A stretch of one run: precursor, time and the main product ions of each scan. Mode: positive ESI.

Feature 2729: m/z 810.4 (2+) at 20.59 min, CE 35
m/z 736.7: 100; 680.6: 36; 679.9: 31; 737.7: 18; 1164.6: 17; 788.1: 17; 722.7: 14; 666.7: 11; 665.9: 10; 1165.7: 10; 1221.7: 8; 1065.5: 8; 793.4: 8; 1066.6: 5; 1222.8: 5; 727.8: 5; 994.5: 5; 681.7: 4; 1223.7: 4; 308.4: 4.

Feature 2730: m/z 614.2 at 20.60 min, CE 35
m/z 207.2: 100; 596.8: 30; 451.3: 21; 399.2: 17; 596.1: 14; 398.3: 13; 450.4: 11; 400.3: 10; 579.2: 9; 448.4: 9; 175.3: 8; 449.5: 8; 181.1: 7; 456.4: 6; 401.6: 6; 263.0: 6; 228.4: 6; 548.1: 5; 603.7: 5; 339.3: 5; 554.5: 5; 580.4: 5; 281.1: 4; 373.3: 4; 235.3: 4; 225.9: 4; 387.0: 4; 578.6: 4; 391.3: 4; 301.1: 3; 439.5: 3; 239.2: 3.

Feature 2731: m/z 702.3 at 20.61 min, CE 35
m/z 371.2: 100; 618.5: 43; 619.2: 41; 265.1: 25; 419.0: 18; 617.2: 15; 401.3: 13; 383.3: 12; 601.1: 12; 583.1: 11; 413.2: 10; 395.2: 9; 648.9: 9; 457.0: 8; 666.8: 8; 631.0: 7; 369.4: 7; 221.2: 6; 665.7: 6; 437.4: 5; 409.4: 5; 527.1: 4; 335.3: 4; 479.4: 4; 565.1: 3; 408.8: 3; 427.1: 3; 400.6: 3; 438.9: 3.

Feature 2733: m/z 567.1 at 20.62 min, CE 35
m/z 177.2: 100; 433.0: 67; 434.0: 36; 181.1: 33; 549.1: 27; 271.2: 16; 373.2: 15; 369.2: 15; 272.2: 9; 435.1: 9; 403.2: 8; 372.5: 6; 355.1: 6; 207.1: 6; 531.2: 4; 547.9: 3; 404.3: 3.

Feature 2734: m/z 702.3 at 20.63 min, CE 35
m/z 371.3: 100; 618.8: 88; 265.1: 28; 419.0: 24; 401.2: 18; 370.6: 17; 649.0: 13; 457.0: 13; 383.3: 12; 617.1: 12; 413.2: 11; 601.1: 10; 479.2: 10; 666.9: 10; 583.2: 9; 409.0: 8; 439.1: 8; 369.3: 8; 221.1: 7; 665.0: 7; 395.2: 6; 339.3: 6; 635.3: 6; 209.3: 5; 631.0: 5; 665.9: 5; 235.3: 4; 387.2: 4; 427.0: 3; 443.3: 3; 565.0: 3; 351.3: 3.

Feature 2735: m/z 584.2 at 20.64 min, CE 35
m/z 566.6: 100; 177.1: 71; 549.0: 36; 373.1: 23; 207.1: 23; 181.1: 19; 369.0: 17; 565.7: 16; 531.2: 13; 547.6: 6; 355.1: 6; 391.0: 5; 372.5: 4.

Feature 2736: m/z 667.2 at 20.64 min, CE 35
m/z 255.2: 100; 256.2: 22; 503.1: 20; 373.3: 12; 417.3: 9; 648.3: 7; 418.4: 7; 400.8: 6; 504.2: 5; 440.9: 5; 593.0: 5; 621.2: 4; 190.9: 4; 193.3: 3; 285.0: 3.

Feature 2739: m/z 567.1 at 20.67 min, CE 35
m/z 433.0: 100; 177.1: 51; 434.1: 51; 271.1: 32; 181.3: 19; 272.2: 14; 549.2: 13; 435.1: 11; 403.2: 11; 373.1: 8; 369.2: 8; 531.2: 6; 548.4: 5; 207.1: 5; 404.2: 4; 355.2: 4.

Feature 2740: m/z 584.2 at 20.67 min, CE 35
m/z 566.6: 100; 177.1: 46; 207.1: 22; 372.9: 22; 548.6: 18; 369.0: 18; 549.3: 18; 181.1: 11; 566.0: 9; 531.2: 6; 565.4: 4; 397.1: 4; 367.3: 3; 391.1: 3.

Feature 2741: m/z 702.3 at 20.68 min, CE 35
m/z 371.1: 100; 619.0: 33; 265.2: 25; 418.9: 14; 618.3: 13; 631.1: 11; 401.1: 10; 601.3: 10; 457.1: 10; 666.9: 10; 395.2: 9; 413.3: 9; 479.3: 9; 583.2: 8; 369.3: 8; 648.5: 7; 383.2: 7; 412.6: 6; 649.3: 6; 391.2: 6; 617.0: 6; 221.4: 6; 665.9: 5; 636.6: 5; 335.2: 5; 387.2: 5; 343.5: 3; 247.3: 3; 408.9: 3.

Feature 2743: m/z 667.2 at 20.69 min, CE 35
m/z 255.2: 100; 503.2: 50; 418.2: 41; 417.1: 38; 648.5: 26; 419.3: 24; 256.3: 18; 649.2: 12; 389.5: 8; 324.3: 8; 257.2: 8; 441.1: 7; 191.1: 7; 647.5: 7; 632.3: 7; 323.3: 6; 527.3: 6; 650.3: 6; 499.9: 6; 583.4: 5; 209.1: 5; 504.1: 5; 367.0: 4; 224.1: 4; 622.5: 4; 193.4: 4; 475.3: 4; 446.1: 4; 518.5: 4; 423.0: 3; 548.9: 3; 201.3: 3; 391.1: 3; 630.9: 3; 385.5: 3; 617.3: 3.

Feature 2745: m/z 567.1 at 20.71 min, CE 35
m/z 433.1: 100; 177.1: 68; 434.1: 51; 271.2: 25; 549.1: 20; 181.2: 16; 403.2: 13; 272.2: 12; 435.2: 10; 373.2: 10; 207.1: 9; 531.1: 6; 369.3: 5; 355.2: 4; 368.6: 3; 404.2: 3.

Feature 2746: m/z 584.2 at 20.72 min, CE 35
m/z 566.7: 100; 177.2: 58; 207.2: 35; 549.2: 31; 373.0: 27; 566.1: 21; 548.4: 19; 368.9: 16; 181.2: 14; 531.2: 11; 565.2: 8; 390.8: 5; 355.1: 4; 351.1: 4; 193.2: 3.

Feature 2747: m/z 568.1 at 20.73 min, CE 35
m/z 177.1: 100; 373.0: 29; 207.1: 26; 549.1: 25; 181.2: 24; 369.0: 19; 434.0: 16; 435.1: 14; 531.2: 13; 433.1: 7; 548.4: 7; 178.2: 6; 355.1: 6; 550.2: 5; 271.2: 4; 175.1: 3.

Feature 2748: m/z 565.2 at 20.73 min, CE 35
m/z 433.1: 100; 271.2: 38; 434.1: 12; 403.2: 8; 272.2: 5.

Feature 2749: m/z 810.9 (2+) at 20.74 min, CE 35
m/z 736.5: 100; 737.1: 69; 679.9: 57; 680.6: 49; 1164.6: 28; 788.2: 24; 1165.6: 18; 722.7: 18; 665.8: 15; 1065.5: 14; 1221.7: 13; 793.7: 12; 666.7: 12; 723.7: 8; 1222.7: 7; 994.5: 7; 788.9: 7; 1166.7: 6; 1066.6: 5; 727.8: 5; 792.8: 5; 681.6: 5; 1223.7: 4; 456.2: 4; 738.0: 4; 308.2: 4; 995.7: 3; 1067.5: 3; 671.2: 3.

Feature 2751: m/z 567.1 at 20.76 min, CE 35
m/z 177.1: 100; 433.1: 74; 434.0: 52; 207.2: 40; 373.0: 30; 181.1: 28; 271.1: 27; 549.2: 20; 272.2: 18; 548.4: 16; 531.2: 13; 403.3: 12; 435.1: 10; 368.9: 8; 355.2: 8; 530.6: 4; 175.1: 4; 313.8: 4; 351.2: 3; 547.3: 3.

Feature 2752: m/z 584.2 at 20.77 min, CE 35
m/z 566.6: 100; 207.2: 67; 177.2: 38; 549.0: 35; 373.0: 27; 548.3: 27; 387.2: 21; 531.1: 15; 369.0: 14; 565.5: 14; 181.2: 10; 355.1: 7; 564.3: 7; 193.2: 5; 390.6: 5; 386.5: 5; 553.3: 4; 534.2: 4; 372.4: 4; 251.2: 4; 405.1: 3; 385.2: 3; 535.0: 3.

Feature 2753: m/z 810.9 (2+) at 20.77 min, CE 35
m/z 736.7: 100; 680.2: 69; 666.1: 21; 737.6: 21; 788.2: 19; 1164.6: 18; 681.1: 15; 722.5: 14; 1165.6: 12; 1221.7: 11; 1065.5: 9; 793.4: 7; 727.7: 7; 723.2: 7; 1166.6: 6; 794.2: 6; 1222.7: 6; 667.1: 5; 994.6: 4; 728.6: 4; 789.2: 4; 1066.4: 4; 308.2: 3; 682.2: 3.

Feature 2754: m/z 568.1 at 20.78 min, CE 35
m/z 177.1: 100; 207.2: 65; 181.2: 39; 549.1: 37; 373.1: 28; 531.1: 22; 368.9: 19; 355.1: 13; 548.4: 13; 434.3: 12; 178.2: 11; 351.4: 8; 532.3: 8; 175.3: 8; 208.3: 7; 271.2: 5; 372.3: 5; 435.2: 5; 182.2: 5; 551.3: 4; 550.3: 4; 271.9: 4; 433.4: 4; 554.5: 3; 514.9: 3.

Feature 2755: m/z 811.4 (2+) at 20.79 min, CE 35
m/z 736.7: 100; 680.1: 65; 737.6: 24; 788.2: 19; 1164.7: 18; 681.0: 15; 666.1: 14; 722.6: 10; 1221.7: 10; 1165.7: 9; 1065.6: 8; 789.1: 6; 793.2: 6; 727.6: 6; 1166.6: 6; 1066.6: 5; 666.9: 4; 994.6: 3; 723.7: 3.

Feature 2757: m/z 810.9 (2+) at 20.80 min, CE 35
m/z 736.7: 100; 679.8: 35; 680.6: 33; 666.1: 19; 1164.6: 17; 737.6: 17; 788.2: 14; 722.6: 13; 1165.7: 10; 1065.5: 9; 1221.7: 9; 793.2: 6; 681.5: 5; 1066.7: 4; 723.6: 4; 789.2: 4; 994.7: 4; 1222.8: 4; 794.0: 4; 308.3: 4; 727.6: 4.

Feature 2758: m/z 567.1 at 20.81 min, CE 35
m/z 177.2: 100; 207.2: 63; 181.2: 39; 369.0: 34; 373.1: 32; 434.2: 30; 271.1: 26; 548.9: 23; 433.1: 16; 531.1: 16; 435.1: 12; 522.5: 9; 357.3: 9; 403.6: 6; 175.2: 6; 351.0: 5; 404.4: 5; 273.3: 4; 539.3: 3; 272.3: 3.

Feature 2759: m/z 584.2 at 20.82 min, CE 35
m/z 548.8: 100; 566.3: 95; 177.1: 61; 207.0: 59; 386.9: 26; 564.7: 22; 553.2: 21; 373.3: 20; 565.6: 18; 567.2: 15; 369.1: 12; 450.9: 11; 525.3: 10; 547.7: 10; 573.3: 9; 405.2: 9; 554.4: 9; 464.6: 9; 420.2: 8; 406.3: 8; 391.1: 8; 193.2: 8; 357.2: 8; 402.5: 7; 219.2: 7; 510.3: 7; 167.0: 6; 363.0: 5; 367.2: 5; 452.9: 5; 482.9: 5; 403.4: 4; 533.6: 4; 398.7: 4; 182.2: 4; 375.1: 4.

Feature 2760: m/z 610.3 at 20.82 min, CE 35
m/z 397.2: 100; 448.3: 96; 577.3: 26; 398.3: 26; 449.3: 24; 365.2: 17; 195.2: 14; 578.3: 13; 436.2: 11; 368.3: 9; 366.2: 6; 236.3: 6; 395.4: 4; 434.2: 4; 369.4: 4; 461.3: 4; 450.4: 3; 437.1: 3.

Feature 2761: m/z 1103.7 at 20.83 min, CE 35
m/z 665.4: 100; 666.4: 38; 1043.6: 34; 1044.5: 21; 1083.7: 19; 647.4: 18; 607.4: 14; 485.3: 14; 1084.7: 13; 893.6: 11; 486.2: 10; 667.3: 10; 648.4: 9; 1045.6: 8; 892.5: 7; 891.7: 7; 834.8: 7; 632.4: 5; 536.2: 5; 745.3: 5; 339.3: 4; 1085.6: 4; 608.5: 4; 391.3: 3; 859.6: 3; 746.4: 3; 633.5: 3; 970.7: 3.

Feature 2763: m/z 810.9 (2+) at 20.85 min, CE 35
m/z 736.6: 100; 680.1: 59; 737.6: 20; 666.2: 19; 1164.6: 18; 788.2: 18; 681.2: 14; 1165.6: 12; 1065.6: 10; 723.1: 10; 1221.7: 9; 722.4: 8; 793.3: 8; 1222.7: 6; 727.8: 6; 794.2: 5; 728.5: 4; 994.5: 4; 1066.6: 4; 667.1: 3; 789.1: 3; 1166.6: 3.

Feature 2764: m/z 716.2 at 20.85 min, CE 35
m/z 650.7: 100; 409.1: 61; 427.1: 37; 401.2: 26; 649.2: 23; 403.0: 19; 263.3: 18; 221.2: 17; 415.2: 16; 383.1: 13; 279.1: 12; 305.2: 12; 331.2: 12; 426.4: 10; 432.7: 9; 261.3: 9; 433.3: 8; 615.2: 7; 287.3: 7; 457.0: 6; 649.8: 6; 497.4: 5; 662.9: 5; 414.6: 5; 454.7: 5; 217.2: 5; 223.3: 4; 371.3: 4; 209.3: 4; 645.3: 4; 391.3: 4; 541.3: 4; 687.4: 4; 439.0: 4; 395.1: 3; 245.3: 3.

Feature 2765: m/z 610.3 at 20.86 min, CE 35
m/z 448.3: 100; 397.3: 97; 449.3: 27; 577.4: 27; 398.3: 23; 195.2: 17; 368.3: 13; 436.3: 12; 365.3: 12; 396.6: 9; 236.3: 9; 578.5: 8; 366.4: 8; 450.5: 5; 592.4: 4; 437.3: 4; 399.4: 4; 174.1: 3; 395.3: 3; 196.2: 3; 413.4: 3; 348.3: 3.

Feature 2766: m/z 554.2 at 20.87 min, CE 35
m/z 177.2: 100; 536.2: 85; 536.9: 65; 519.2: 26; 343.0: 15; 534.9: 14; 501.1: 12; 325.3: 11; 367.2: 9; 369.2: 8; 472.4: 7; 518.5: 7; 439.7: 6; 517.6: 5; 361.0: 5; 490.8: 4; 368.5: 4; 339.4: 4; 533.3: 4; 251.1: 3; 494.4: 3; 452.1: 3; 350.4: 3; 385.2: 3.

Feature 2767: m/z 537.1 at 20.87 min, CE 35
m/z 177.1: 100; 519.3: 24; 501.3: 11; 518.7: 9; 343.2: 8; 369.2: 8; 151.1: 4.

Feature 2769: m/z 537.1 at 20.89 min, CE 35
m/z 177.2: 100; 519.0: 34; 501.2: 13; 343.2: 13; 369.0: 10.

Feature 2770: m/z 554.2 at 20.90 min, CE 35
m/z 536.8: 100; 177.2: 88; 536.1: 46; 518.5: 25; 519.2: 25; 368.8: 14; 367.2: 13; 342.9: 13; 534.9: 12; 501.0: 11; 251.2: 6; 360.9: 5; 385.1: 4; 481.5: 4; 325.7: 4; 324.6: 3; 542.9: 3.

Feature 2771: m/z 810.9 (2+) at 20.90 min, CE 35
m/z 736.7: 100; 680.1: 77; 737.6: 27; 1164.6: 20; 788.1: 18; 666.1: 16; 1165.7: 14; 1221.7: 11; 681.1: 11; 1065.6: 11; 723.2: 9; 722.4: 8; 1222.8: 8; 793.3: 6; 1066.5: 6; 727.7: 6; 1166.7: 6; 994.6: 5; 1223.8: 5; 439.2: 5; 308.2: 4; 728.5: 4; 666.9: 4; 538.5: 3; 794.1: 3; 789.1: 3.

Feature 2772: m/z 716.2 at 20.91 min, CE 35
m/z 650.3: 100; 409.1: 92; 651.1: 84; 221.0: 73; 649.1: 54; 427.1: 45; 403.1: 44; 433.0: 37; 415.1: 36; 263.1: 34; 383.3: 30; 305.0: 30; 426.5: 30; 497.3: 24; 632.8: 18; 249.3: 17; 279.0: 13; 245.3: 13; 455.2: 13; 662.5: 13; 401.2: 13; 261.3: 12; 209.2: 12; 287.2: 12; 644.9: 11; 259.2: 10; 391.1: 10; 699.5: 9; 457.2: 9; 273.0: 8; 331.1: 8; 451.2: 8; 527.1: 7; 373.1: 7; 337.3: 7; 327.3: 6.

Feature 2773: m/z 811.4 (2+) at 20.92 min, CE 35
m/z 737.1: 100; 680.2: 96; 736.4: 95; 1164.7: 32; 788.2: 28; 722.7: 28; 1165.7: 19; 1221.7: 15; 1065.7: 14; 666.5: 14; 665.8: 14; 738.1: 11; 793.3: 11; 681.0: 11; 794.1: 9; 1166.7: 9; 1222.7: 8; 1066.7: 7; 308.3: 7; 681.6: 7; 994.6: 7; 727.6: 6; 995.7: 5; 788.9: 5; 456.3: 4; 723.7: 4; 1223.6: 4; 728.4: 4.

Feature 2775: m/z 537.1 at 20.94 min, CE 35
m/z 177.1: 100; 519.1: 24; 343.1: 10; 501.1: 10; 369.1: 6; 325.1: 6; 518.3: 5; 355.0: 3; 287.1: 3.

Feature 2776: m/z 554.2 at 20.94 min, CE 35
m/z 536.6: 100; 177.2: 80; 343.1: 18; 519.2: 13; 367.3: 11; 535.5: 11; 518.5: 10; 368.6: 8; 501.1: 7; 369.3: 6; 383.0: 5; 325.3: 4; 490.8: 4; 517.4: 4; 324.6: 3.

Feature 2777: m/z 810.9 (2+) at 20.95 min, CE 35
m/z 736.4: 100; 737.0: 84; 680.6: 76; 679.9: 53; 1164.7: 37; 722.7: 32; 737.6: 26; 788.2: 23; 1165.6: 20; 666.6: 20; 1221.7: 19; 665.9: 16; 1065.6: 16; 793.3: 12; 727.7: 11; 1222.8: 11; 681.6: 9; 994.5: 8; 723.6: 7; 1066.6: 7; 308.3: 6; 1166.8: 6; 789.0: 5; 995.7: 5; 794.1: 5; 456.3: 4; 671.6: 4; 728.7: 3; 439.3: 3; 421.4: 3; 780.6: 3.

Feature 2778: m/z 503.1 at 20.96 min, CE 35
m/z 255.1: 100; 256.2: 12.

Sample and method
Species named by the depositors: Glycine max
Acquired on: LTQ-FT (Thermo Fisher Scientific)
Sample: organism: Glycine max; tissue: green seed; cultivar: Kamogawashichiri
Dataset: Comparison of seed metabolites among soybean varieties
